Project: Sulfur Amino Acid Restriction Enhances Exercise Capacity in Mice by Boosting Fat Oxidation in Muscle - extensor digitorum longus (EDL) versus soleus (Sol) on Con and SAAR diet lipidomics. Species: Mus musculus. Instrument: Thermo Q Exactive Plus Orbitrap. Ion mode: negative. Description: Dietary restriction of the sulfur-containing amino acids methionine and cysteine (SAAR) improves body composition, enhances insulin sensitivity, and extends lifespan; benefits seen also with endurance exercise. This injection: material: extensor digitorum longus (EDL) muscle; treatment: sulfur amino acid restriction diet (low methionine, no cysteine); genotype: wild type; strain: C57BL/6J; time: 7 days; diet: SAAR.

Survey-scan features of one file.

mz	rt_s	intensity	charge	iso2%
862.787	1131	7.6e5	1	24
780.747	1131	2.5e5	1	-
795.592	1131	2.0e5	-	-
697.664	1131	1.4e5	1	-
791.638	1131	1.3e5	-	-
838.745	1131	1.2e5	-	-
723.724	1133	3.4e5	1	-
769.351	1133	1.6e5	-	-
845.599	1133	1.3e5	-	-
693.553	1133	1.2e5	-	-
726.638	1134	8.7e5	-	-
729.677	1134	1.4e5	-	-
250.054	1134	1.2e5	-	-
699.609	1136	5.0e5	-	-
468.282	1136	3.9e5	-	-
490.302	1136	2.9e5	-	-
888.804	1136	2.3e5	1	-
686.570	1136	2.2e5	1	-
662.913	1136	1.9e5	-	-
792.746	1136	1.6e5	-	-
758.949	1136	1.4e5	-	-
825.628	1136	1.2e5	-	-
709.709	1137	2.4e5	-	-
996.789	1137	1.7e5	-	-
993.788	1137	1.3e5	1	-
407.282	1137	1.2e5	-	-
557.508	1137	1.2e5	-	-
862.593	1137	1.2e5	-	-
790.632	1138	2.1e5	-	-
760.283	1138	1.4e5	1	-
711.678	1138	1.2e5	-	-
349.242	1138	1.2e5	-	-
684.600	1140	1.3e5	-	-
927.947	1141	2.9e5	1	-
990.944	1141	1.4e5	-	-
838.788	1143	1.7e5	1	-
859.656	1143	1.7e5	1	-
857.595	1143	1.2e5	-	-
665.355	1143	1.2e5	-	-
693.531	1144	1.1e6	1	15
